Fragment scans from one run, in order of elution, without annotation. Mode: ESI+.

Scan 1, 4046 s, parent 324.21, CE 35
212.12 <3> | 268.11 <100>

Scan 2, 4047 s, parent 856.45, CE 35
377.39 <33> | 497.66 <42> | 692.55 <48> | 724.31 <30> | 732.29 <36> | 754.92 <62>
782.03 <79> | 820.24 <39> | 826.03 <38> | 838.20 <100>

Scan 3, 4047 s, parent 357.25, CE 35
120.71 <3> | 247.38 <3> | 251.24 <6> | 259.44 <2> | 265.23 <4> | 270.80 <2>
313.42 <3> | 316.67 <3> | 323.29 <20> | 341.18 <100>

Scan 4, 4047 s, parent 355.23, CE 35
243.03 <3> | 261.23 <2> | 266.88 <3> | 313.20 <4> | 313.87 <23> | 319.25 <5>
331.42 <2> | 337.22 <100>

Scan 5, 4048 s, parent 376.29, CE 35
226.11 <22> | 285.44 <14> | 295.28 <11> | 322.93 <11> | 327.02 <28> | 330.26 <10>
340.19 <23> | 341.16 <63> | 358.09 <100> | 359.15 <70>

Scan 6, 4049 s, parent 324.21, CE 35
212.02 <3> | 268.12 <100>

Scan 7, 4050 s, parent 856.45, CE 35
334.98 <75> | 353.33 <77> | 439.29 <65> | 461.13 <33> | 652.64 <45> | 659.24 <100>
676.71 <32> | 733.32 <31> | 808.59 <35> | 837.99 <75>

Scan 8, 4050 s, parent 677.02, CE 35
282.74 <34> | 553.66 <88> | 571.65 <58> | 573.17 <47> | 579.36 <71> | 590.95 <39>
603.09 <35> | 641.10 <69> | 658.52 <100> | 659.19 <79>

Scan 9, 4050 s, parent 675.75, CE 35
297.58 <22> | 413.17 <38> | 427.15 <29> | 545.08 <20> | 572.82 <29> | 577.25 <38>
615.31 <21> | 656.87 <25> | 657.59 <100> | 667.33 <32>

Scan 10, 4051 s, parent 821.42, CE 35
311.32 <36> | 331.43 <50> | 335.16 <38> | 369.39 <33> | 377.25 <33> | 391.09 <48>
425.27 <58> | 443.41 <41> | 461.33 <100> | 479.37 <68>

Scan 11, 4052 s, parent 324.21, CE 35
212.09 <3> | 268.12 <100>

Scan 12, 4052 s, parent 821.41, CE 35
309.05 <30> | 335.21 <30> | 405.18 <28> | 443.31 <100> | 461.12 <30> | 479.33 <69>
497.30 <61> | 636.20 <47> | 802.80 <55> | 803.54 <32>

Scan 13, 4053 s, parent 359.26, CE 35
186.95 <2> | 251.08 <4> | 271.17 <3> | 313.16 <2> | 315.62 <3> | 323.29 <11>
341.13 <100>

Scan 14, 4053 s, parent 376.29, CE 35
226.04 <22> | 291.31 <16> | 313.27 <15> | 327.09 <41> | 330.87 <23> | 335.08 <22>
340.61 <44> | 341.29 <56> | 358.11 <91> | 359.05 <100>

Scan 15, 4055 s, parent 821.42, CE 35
266.69 <26> | 345.31 <38> | 369.29 <43> | 377.34 <63> | 419.20 <60> | 425.53 <37>
443.35 <77> | 479.18 <100> | 497.20 <66> | 802.71 <27>

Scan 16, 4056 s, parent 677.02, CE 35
381.77 <20> | 579.36 <18> | 599.27 <57> | 602.43 <25> | 640.94 <30> | 649.18 <19>
656.15 <25> | 658.46 <100> | 659.33 <55> | 676.94 <15>

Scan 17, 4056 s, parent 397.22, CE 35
269.28 <3> | 281.26 <3> | 303.24 <3> | 309.13 <3> | 311.07 <3> | 337.13 <3>
339.20 <4> | 378.73 <14> | 379.35 <100> | 380.33 <5>

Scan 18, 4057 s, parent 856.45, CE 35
353.92 <65> | 581.31 <36> | 597.14 <56> | 648.28 <62> | 676.75 <54> | 761.59 <41>
811.26 <100> | 820.58 <33> | 837.97 <31> | 839.46 <56>

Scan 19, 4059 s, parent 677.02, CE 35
362.01 <24> | 392.54 <24> | 461.04 <31> | 491.10 <22> | 560.54 <21> | 579.43 <29>
618.19 <21> | 643.99 <21> | 658.51 <100> | 667.24 <52>

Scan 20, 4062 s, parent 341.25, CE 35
307.31 <4> | 325.22 <100>

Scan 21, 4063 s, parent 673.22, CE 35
483.75 <22> | 484.62 <26> | 487.68 <30> | 550.04 <19> | 558.87 <28> | 596.02 <16>
604.31 <16> | 627.33 <64> | 655.06 <100> | 655.69 <40>

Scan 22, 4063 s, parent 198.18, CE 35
68.90 <43> | 80.92 <51> | 82.83 <100> | 92.92 <45> | 94.86 <46> | 96.90 <76>
106.97 <54> | 110.87 <45> | 120.99 <49> | 179.99 <39>

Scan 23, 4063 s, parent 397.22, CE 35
209.01 <6> | 269.08 <4> | 281.18 <5> | 283.13 <4> | 339.14 <4> | 361.28 <7>
375.46 <4> | 379.16 <100> | 380.13 <9> | 387.82 <4>

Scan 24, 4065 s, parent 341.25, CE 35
307.16 <4> | 325.23 <100>

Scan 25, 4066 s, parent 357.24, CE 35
147.01 <2> | 263.32 <2> | 315.90 <2> | 321.14 <8> | 338.65 <4> | 339.27 <100>

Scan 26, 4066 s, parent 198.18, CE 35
68.85 <47> | 80.92 <55> | 82.83 <100> | 92.89 <51> | 94.92 <56> | 96.86 <84>
106.98 <57> | 120.94 <63> | 127.97 <33> | 180.00 <47>

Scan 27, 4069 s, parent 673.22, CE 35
269.10 <18> | 409.52 <18> | 575.43 <44> | 615.19 <23> | 618.99 <22> | 627.29 <18>
637.04 <18> | 641.23 <100> | 653.37 <21> | 655.08 <41>

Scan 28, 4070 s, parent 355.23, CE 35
193.02 <2> | 243.19 <3> | 261.35 <3> | 267.16 <2> | 313.76 <26> | 319.20 <5>
337.20 <100>

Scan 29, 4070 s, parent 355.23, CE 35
263.31 <3> | 315.54 <3> | 321.22 <10> | 339.32 <100>

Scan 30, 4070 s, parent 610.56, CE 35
368.39 <42> | 393.45 <80> | 525.86 <58> | 540.06 <58> | 564.29 <41> | 568.24 <43>
569.23 <99> | 575.25 <41> | 592.44 <100> | 610.76 <51>

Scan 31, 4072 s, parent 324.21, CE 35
212.03 <3> | 268.09 <100>

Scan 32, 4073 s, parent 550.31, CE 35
391.28 <8> | 409.25 <4> | 514.24 <3> | 532.11 <100>

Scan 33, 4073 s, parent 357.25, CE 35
245.32 <3> | 315.78 <4> | 321.29 <11> | 339.29 <100>

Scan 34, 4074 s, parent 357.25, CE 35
251.22 <6> | 265.45 <3> | 310.07 <4> | 315.20 <3> | 318.12 <4> | 323.24 <22>
339.01 <5> | 340.64 <15> | 341.27 <100> | 349.76 <3>

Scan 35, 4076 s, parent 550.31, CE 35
391.30 <8> | 532.12 <100>

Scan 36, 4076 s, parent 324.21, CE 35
211.98 <4> | 268.10 <100>

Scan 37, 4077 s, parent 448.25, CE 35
214.91 <6> | 233.16 <5> | 283.26 <2> | 307.31 <74> | 341.33 <3> | 350.45 <3>
385.26 <3> | 387.09 <8> | 429.67 <5> | 430.27 <100>

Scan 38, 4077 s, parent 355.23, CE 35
210.84 <3> | 223.04 <2> | 241.03 <2> | 267.11 <3> | 313.77 <28> | 319.21 <5>
331.66 <2> | 337.19 <100>

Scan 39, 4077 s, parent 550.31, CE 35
392.26 <7> | 515.15 <4> | 532.54 <13> | 533.25 <100>

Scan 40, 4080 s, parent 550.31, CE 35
391.37 <7> | 409.23 <3> | 514.40 <2> | 532.15 <100>

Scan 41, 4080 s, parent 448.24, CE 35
215.26 <4> | 233.18 <8> | 307.27 <66> | 387.27 <9> | 402.16 <2> | 430.15 <100>

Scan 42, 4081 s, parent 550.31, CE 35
392.37 <6> | 533.10 <100>

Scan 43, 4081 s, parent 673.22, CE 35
376.71 <23> | 382.16 <18> | 447.43 <16> | 593.07 <28> | 597.26 <18> | 612.92 <26>
626.78 <17> | 641.10 <51> | 641.71 <46> | 655.29 <100>

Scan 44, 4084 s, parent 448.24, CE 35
215.17 <3> | 233.25 <5> | 307.26 <71> | 387.28 <4> | 430.15 <100>

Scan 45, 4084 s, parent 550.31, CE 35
392.25 <9> | 533.18 <100>

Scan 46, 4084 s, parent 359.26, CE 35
211.17 <3> | 251.27 <8> | 265.26 <6> | 298.77 <4> | 303.11 <4> | 313.36 <5>
315.61 <3> | 323.21 <19> | 341.20 <100> | 342.20 <4>

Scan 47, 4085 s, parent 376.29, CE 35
308.68 <17> | 313.07 <20> | 327.08 <21> | 330.12 <14> | 332.23 <14> | 334.89 <17>
340.01 <16> | 341.19 <74> | 358.12 <100> | 359.04 <76>

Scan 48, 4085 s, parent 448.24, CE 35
233.02 <4> | 277.31 <4> | 307.17 <9> | 308.20 <58> | 361.24 <5> | 388.26 <10>
403.03 <4> | 413.16 <10> | 431.19 <100> | 432.29 <5>

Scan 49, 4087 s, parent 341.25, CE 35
307.08 <3> | 325.21 <100>

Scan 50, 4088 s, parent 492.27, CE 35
205.07 <2> | 333.29 <4> | 351.28 <100> | 431.12 <3> | 449.26 <2> | 473.52 <4>
474.34 <22> | 475.35 <3>

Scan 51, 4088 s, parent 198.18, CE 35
68.90 <53> | 80.89 <48> | 82.85 <100> | 92.84 <46> | 94.94 <42> | 96.83 <99>
106.96 <60> | 110.97 <39> | 120.95 <45> | 180.01 <42>

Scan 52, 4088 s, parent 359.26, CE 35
186.93 <2> | 251.20 <9> | 255.18 <4> | 273.19 <2> | 313.16 <4> | 323.23 <17>
341.17 <100>

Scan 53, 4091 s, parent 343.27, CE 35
307.34 <3> | 325.26 <100>

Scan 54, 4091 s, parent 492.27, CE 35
259.12 <4> | 351.28 <100> | 431.34 <4> | 474.24 <20>

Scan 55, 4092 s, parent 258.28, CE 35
240.23 <100>

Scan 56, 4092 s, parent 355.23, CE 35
170.89 <2> | 243.16 <3> | 267.11 <3> | 309.11 <3> | 313.75 <24> | 319.26 <9>
323.24 <2> | 331.34 <5> | 337.19 <100> | 338.07 <3>

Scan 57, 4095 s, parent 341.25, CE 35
307.22 <3> | 325.26 <100>

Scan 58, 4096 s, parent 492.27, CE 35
351.20 <100> | 431.14 <8> | 449.31 <3> | 474.15 <18>

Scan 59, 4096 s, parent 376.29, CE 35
125.03 <8> | 169.11 <8> | 313.04 <11> | 326.99 <14> | 331.83 <8> | 332.47 <27>
334.82 <16> | 341.30 <34> | 358.19 <41> | 359.12 <100>

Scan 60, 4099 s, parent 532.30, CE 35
373.28 <4> | 391.33 <100> | 514.20 <10>

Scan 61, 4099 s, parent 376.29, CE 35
304.90 <20> | 313.22 <21> | 326.98 <25> | 331.19 <18> | 332.25 <26> | 335.22 <30>
340.38 <23> | 341.22 <26> | 358.66 <100> | 359.33 <63>

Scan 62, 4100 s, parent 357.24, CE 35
245.21 <3> | 263.25 <3> | 321.17 <5> | 339.22 <100>

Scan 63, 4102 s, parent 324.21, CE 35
212.05 <3> | 268.11 <100>

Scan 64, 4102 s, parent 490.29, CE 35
183.95 <100> | 472.23 <54>

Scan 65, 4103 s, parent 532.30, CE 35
373.35 <6> | 380.37 <3> | 391.23 <100> | 489.25 <3> | 514.18 <12>

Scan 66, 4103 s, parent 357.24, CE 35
245.22 <6> | 263.16 <2> | 269.21 <2> | 299.08 <2> | 315.97 <3> | 321.28 <6>
339.23 <100>

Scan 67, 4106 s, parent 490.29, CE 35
183.96 <100> | 472.31 <59>

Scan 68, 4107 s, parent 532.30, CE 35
373.33 <6> | 391.24 <100> | 514.26 <12>

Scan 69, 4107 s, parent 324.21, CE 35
212.01 <3> | 268.12 <100>

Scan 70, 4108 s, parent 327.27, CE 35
144.12 <3> | 155.79 <4> | 200.01 <3> | 228.11 <4> | 265.24 <6> | 279.29 <4>
282.37 <8> | 286.88 <5> | 292.28 <12> | 310.22 <100>

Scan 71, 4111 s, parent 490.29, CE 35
183.94 <100> | 472.35 <56>

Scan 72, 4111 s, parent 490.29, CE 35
184.00 <100> | 185.03 <24> | 393.20 <2> | 403.12 <2> | 457.66 <2> | 472.32 <9>
473.33 <64>

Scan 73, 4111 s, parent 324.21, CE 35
212.06 <3> | 268.09 <100>

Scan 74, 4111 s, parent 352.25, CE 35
165.98 <34> | 183.98 <100> | 214.27 <14> | 260.13 <2> | 311.28 <2> | 334.26 <10>
335.38 <2>

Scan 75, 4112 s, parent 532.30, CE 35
374.44 <3> | 391.28 <14> | 392.24 <100> | 490.18 <4> | 515.35 <17>

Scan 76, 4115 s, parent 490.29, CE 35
183.98 <100> | 185.04 <27> | 403.32 <2> | 473.27 <84>

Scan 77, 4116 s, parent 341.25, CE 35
307.21 <4> | 325.19 <100>

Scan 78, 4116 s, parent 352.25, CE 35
165.95 <32> | 184.07 <100> | 214.28 <14> | 254.14 <2> | 256.37 <3> | 334.28 <13>

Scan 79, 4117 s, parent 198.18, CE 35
68.90 <48> | 80.88 <54> | 82.81 <98> | 92.97 <43> | 94.96 <50> | 96.95 <100>
106.96 <58> | 110.87 <45> | 121.02 <52> | 180.03 <39>

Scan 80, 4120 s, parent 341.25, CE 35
307.22 <4> | 325.21 <100>

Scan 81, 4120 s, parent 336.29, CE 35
277.16 <100>

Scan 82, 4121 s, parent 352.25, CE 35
166.04 <27> | 181.99 <3> | 184.00 <100> | 214.28 <13> | 256.17 <3> | 311.22 <5>
334.22 <17> | 335.14 <3>

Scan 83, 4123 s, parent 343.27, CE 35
307.23 <3> | 325.20 <100>

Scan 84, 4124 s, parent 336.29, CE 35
277.17 <100> | 318.13 <2>

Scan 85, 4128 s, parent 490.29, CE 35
184.03 <9> | 249.17 <3> | 259.19 <5> | 351.28 <21> | 431.13 <16> | 447.44 <5>
449.20 <3> | 474.24 <100> | 478.15 <4> | 483.02 <3>

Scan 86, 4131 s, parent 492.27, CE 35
155.04 <3> | 184.13 <5> | 231.25 <4> | 259.18 <9> | 351.30 <23> | 431.29 <18>
449.44 <3> | 464.65 <3> | 474.26 <100> | 482.67 <3>

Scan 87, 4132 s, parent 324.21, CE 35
212.06 <3> | 268.07 <100> | 278.27 <2> | 306.04 <3>

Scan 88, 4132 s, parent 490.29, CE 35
184.02 <100> | 471.55 <2> | 472.31 <42>

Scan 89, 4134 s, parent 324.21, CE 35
212.04 <3> | 268.07 <100> | 278.20 <3> | 306.05 <4>

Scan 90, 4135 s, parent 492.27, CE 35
155.09 <3> | 249.19 <3> | 259.16 <9> | 307.20 <2> | 351.24 <25> | 431.18 <15>
456.21 <2> | 457.22 <3> | 474.15 <100> | 475.15 <3>

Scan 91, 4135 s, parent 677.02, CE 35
360.55 <27> | 417.24 <29> | 417.97 <38> | 425.08 <45> | 580.89 <35> | 598.34 <28>
618.53 <51> | 648.91 <78> | 658.42 <100> | 659.28 <61>

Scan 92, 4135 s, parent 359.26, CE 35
247.17 <3> | 251.07 <10> | 271.00 <4> | 295.13 <3> | 313.21 <5> | 317.05 <3>
323.24 <15> | 330.46 <3> | 340.55 <3> | 341.17 <100>

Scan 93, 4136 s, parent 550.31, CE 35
471.37 <2> | 489.00 <2> | 514.23 <6> | 532.15 <100>

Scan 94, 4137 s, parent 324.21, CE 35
212.08 <3> | 268.16 <100> | 278.23 <3> | 306.06 <4>

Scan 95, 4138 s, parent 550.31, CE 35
471.26 <4> | 514.22 <11> | 532.22 <100>

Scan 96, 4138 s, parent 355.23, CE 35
171.03 <2> | 243.26 <4> | 266.97 <2> | 313.72 <29> | 319.27 <3> | 337.19 <100>

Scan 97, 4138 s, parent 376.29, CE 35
200.12 <15> | 235.20 <17> | 239.25 <17> | 327.26 <22> | 332.91 <15> | 340.12 <23>
341.16 <61> | 348.28 <20> | 358.23 <76> | 359.19 <100>

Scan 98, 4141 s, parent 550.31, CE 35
409.36 <2> | 471.31 <3> | 514.18 <6> | 532.26 <100>

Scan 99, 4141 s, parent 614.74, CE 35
476.66 <32> | 503.60 <35> | 517.76 <51> | 524.13 <46> | 539.41 <30> | 571.22 <29>
576.85 <28> | 578.94 <58> | 596.23 <81> | 597.35 <100>

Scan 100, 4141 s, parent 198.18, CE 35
68.94 <47> | 80.82 <53> | 82.88 <100> | 94.87 <50> | 96.92 <100> | 99.98 <34>
106.93 <54> | 120.94 <49> | 128.04 <33> | 180.07 <47>

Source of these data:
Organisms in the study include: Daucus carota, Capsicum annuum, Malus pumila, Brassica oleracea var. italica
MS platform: LTQ-FT (Thermo Fisher Scientific)
This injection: isolate: KDRI2022_SE62_KP005; organism: Brassica rapa var. pekinensis; tissue: shoot
Title: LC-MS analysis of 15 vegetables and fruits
